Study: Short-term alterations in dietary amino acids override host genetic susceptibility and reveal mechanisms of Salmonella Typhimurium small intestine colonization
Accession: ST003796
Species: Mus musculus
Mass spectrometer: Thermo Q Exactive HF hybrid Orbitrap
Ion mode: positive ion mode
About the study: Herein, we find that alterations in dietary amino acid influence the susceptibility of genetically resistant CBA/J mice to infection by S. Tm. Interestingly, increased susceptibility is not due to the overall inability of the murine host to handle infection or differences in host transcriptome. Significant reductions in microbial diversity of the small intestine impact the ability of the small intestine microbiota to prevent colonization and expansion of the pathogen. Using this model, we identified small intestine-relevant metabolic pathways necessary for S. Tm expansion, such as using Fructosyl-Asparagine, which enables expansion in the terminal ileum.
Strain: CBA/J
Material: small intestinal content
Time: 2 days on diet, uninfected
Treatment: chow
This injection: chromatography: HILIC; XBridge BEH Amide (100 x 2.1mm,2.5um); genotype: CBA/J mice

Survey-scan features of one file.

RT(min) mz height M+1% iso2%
7.46 362.1920 1.8e6 - -
7.46 260.1241 1.1e6 13 -
7.46 348.1764 9.7e5 18 -
7.46 303.1662 8.3e5 15 -
7.46 301.1505 5.1e5 14 -
7.48 373.2808 1.4e6 19 -
7.48 279.1009 4.6e5 - -
7.48 303.1187 3.2e6 12 -
7.48 360.1876 1.0e6 17 -
7.48 288.1553 8.2e5 15 -
7.49 148.0427 6.4e5 - -
7.49 280.1391 1.2e6 13 -
7.49 448.2401 1.2e6 20 -
7.49 302.0982 7.6e5 16 -
7.50 433.1929 1.5e6 19 -
7.50 276.1554 1.0e6 - -
7.50 497.2242 5.2e5 25 -
7.50 494.8116 4.7e5 - -
7.51 196.1082 4.8e5 - -
7.51 243.1565 5.1e5 - -
7.52 247.1289 2.9e6 11 -
7.52 359.1923 7.6e5 20 -
7.52 444.2452 5.6e5 - -
7.52 236.1758 1.6e6 12 -
7.52 200.1758 1.2e6 11 -
7.52 331.1247 6.7e5 - -
7.52 783.4359 6.0e5 - -
7.53 1044.5357 1.1e6 55 20
7.53 343.1975 9.8e5 18 -
7.53 302.1446 6.3e5 - -
7.54 307.0999 1.8e6 11 -
7.54 216.1344 1.5e6 11 -
7.54 214.0823 1.5e6 10 -
7.54 256.0928 3.3e6 12 -
7.54 76.0395 2.5e6 - -
7.54 702.3568 1.3e6 45 9
7.54 368.1452 6.4e5 - -
7.54 254.0771 5.3e5 - -
7.55 402.2346 9.5e5 - -
7.55 246.1085 8.5e5 - -
7.55 264.1013 7.2e5 13 -
7.55 230.1136 1.3e6 11 -
7.56 246.1449 3.5e6 - -
7.56 333.1768 2.4e6 16 -
7.56 375.1873 1.2e6 16 -
7.56 532.2634 6.6e5 39 -
7.56 672.8325 6.3e5 74 -
7.56 306.1659 5.8e5 14 -
7.56 618.3458 5.6e5 31 -
7.56 382.2448 4.8e5 22 -
7.56 320.1816 2.7e6 16 -
7.56 310.1397 1.1e6 17 -
7.57 560.3191 2.0e6 32 6
7.57 174.0762 8.7e5 - -
7.57 645.3717 7.4e5 - -
7.58 401.2871 1.4e6 19 -
7.58 750.3777 4.7e5 45 -
7.59 347.1924 1.1e6 - -
7.59 252.1707 9.7e5 - -
7.59 616.3089 4.8e5 43 -
7.59 204.0980 4.7e5 - -
7.59 478.1967 6.5e5 19 -
7.60 561.2515 5.4e5 22 -
7.61 414.1982 2.1e6 18 -
7.61 341.1819 3.2e6 17 -
7.61 311.1237 2.2e6 15 -
7.61 887.5380 7.2e5 42 -
7.61 581.2986 6.7e5 38 -
7.61 459.2560 5.2e5 20 -
7.61 377.2030 5.0e5 22 -
7.61 431.2136 5.0e5 24 -
7.62 305.0842 1.2e6 13 -
7.62 300.1289 7.7e5 - -
7.62 74.0964 3.8e6 - -
7.62 293.1131 1.1e6 17 -
7.62 357.1767 8.1e5 21 -
7.62 272.1353 6.9e5 14 -
7.62 191.1027 3.3e6 - -
7.62 348.1764 8.1e5 17 -
7.63 410.2009 5.6e5 21 -
7.63 731.3468 5.4e5 - -
7.63 389.2222 6.1e5 - -
7.64 274.1396 9.3e5 - -
7.64 381.1767 6.0e5 19 -
7.64 254.1135 6.7e5 12 -
7.65 233.1132 1.1e6 12 -
7.65 211.1190 5.3e5 - -
7.65 388.2189 3.4e6 - -
7.65 500.2699 2.3e6 16 11
7.65 383.2036 1.4e6 - -
7.65 250.1368 9.1e5 - -
7.65 374.2033 6.6e5 17 -
7.65 980.5045 6.2e5 77 -
7.65 181.1336 2.2e6 10 -
7.65 662.3354 1.2e6 31 -
7.65 340.1503 5.8e5 21 -
7.65 213.0846 5.3e5 - -
7.66 408.1970 2.6e6 44 -
7.66 360.1876 1.5e6 16 -
7.67 365.1390 1.2e6 - -
7.67 616.3299 5.9e5 32 -
7.67 192.1060 5.9e5 - -
7.68 453.2818 8.2e5 24 -
7.68 437.2648 1.2e6 39 -
7.68 676.8549 5.2e5 17 -
7.69 198.0431 5.9e5 - -
7.69 502.3234 5.0e5 25 -
7.69 361.1716 1.3e6 - -
7.69 188.0918 4.8e5 - -
7.70 494.8115 7.8e5 - -
7.70 676.3534 6.1e5 43 -
7.70 875.5286 5.2e5 24 -
7.70 620.3246 1.8e6 27 5
7.70 361.2079 7.6e5 17 -
7.71 374.1821 2.4e6 - -
7.71 769.4087 1.9e6 38 -
7.73 265.0852 1.4e6 9 5
7.73 334.1607 8.5e5 - -
7.73 368.2291 7.3e5 19 -
7.73 431.2248 1.0e6 21 -
7.73 302.1345 5.4e5 16 -
7.74 494.8114 8.9e5 - -
7.74 373.2808 3.0e6 - -
7.74 304.1502 2.1e6 13 -
7.74 258.1102 1.2e6 9 -
7.74 245.1132 8.8e5 - -
7.74 387.1872 5.9e5 19 -
7.75 586.3670 1.2e6 - -
7.76 487.2333 9.3e5 - -
7.76 374.2841 5.3e5 - -
7.76 404.2138 4.8e5 - -
7.76 306.1659 1.6e6 14 -
7.76 301.1506 9.0e5 - -
7.76 262.1397 7.0e5 10 -
7.76 218.1136 7.0e5 10 -
7.76 274.0920 5.8e5 - -
7.77 147.0765 2.6e6 - -
7.77 459.2560 5.6e5 - -
7.78 243.1452 8.7e5 11 -
7.78 227.1026 1.9e6 12 -
7.78 548.2495 8.9e5 - -
7.78 296.1241 4.8e5 14 -
7.79 232.1292 9.6e5 10 -
7.79 440.2115 4.8e5 - -
7.79 173.0922 1.5e6 10 -
7.79 418.2295 2.4e6 19 2
7.79 679.3020 1.1e6 30 -
7.80 657.3201 3.7e6 28 7
7.81 297.1081 2.2e6 - -
7.81 362.1555 1.4e6 16 -
7.81 276.1190 9.3e5 13 -
7.81 835.3940 7.0e5 43 13
7.82 253.1475 6.4e5 - -
7.82 852.9110 1.0e6 88 -
7.83 244.1292 3.5e6 - -
7.83 149.0268 7.5e5 - -
7.83 367.1611 6.3e5 19 -
7.83 608.3036 6.0e5 32 -
7.83 229.1184 3.8e6 - -
7.83 405.1978 8.6e5 16 -
7.84 323.1271 5.9e5 - -
7.85 355.1974 8.8e5 - -
7.85 614.3869 8.5e5 30 -
7.85 360.1498 1.6e6 - -
7.85 416.1926 8.9e5 - -
7.85 168.0491 4.8e5 - -
7.86 234.0873 1.1e6 - -
7.86 190.0975 1.0e6 - -
7.86 365.1053 7.0e5 15 -
7.86 471.2561 6.7e5 24 -
7.86 374.2032 4.6e5 - -
7.86 74.0964 3.8e6 - -
7.86 494.8116 5.9e5 - -
7.87 201.0870 2.3e6 - -
7.87 206.1024 7.6e5 - -
7.87 545.2929 1.2e6 20 -
7.87 285.1192 9.2e5 - -
7.87 713.8274 8.1e5 72 -
7.87 219.0976 1.9e6 8 9
7.87 226.1186 1.1e6 14 -
7.87 169.0584 6.8e5 - -
7.88 549.2877 2.1e6 24 5
7.88 201.0870 2.3e6 - -
7.88 413.1777 5.6e5 22 -
7.89 101.0710 6.4e5 - -
7.89 74.0964 3.6e6 - -
7.90 149.0638 3.3e6 17 -
7.90 642.2515 7.6e5 - -
7.90 102.0550 2.5e6 6 -
7.90 745.3834 1.6e6 44 9
7.90 490.1965 1.4e6 - -
7.90 341.6794 9.2e5 - -
7.90 682.3515 9.2e5 32 -
7.90 363.1871 4.8e5 - -
7.90 359.2650 4.6e5 - -
7.91 446.2243 1.0e6 24 -
7.92 323.1844 5.2e5 - -
7.92 256.0927 8.4e5 18 -
7.92 186.1601 5.2e5 - -
7.93 267.1267 4.8e5 - -
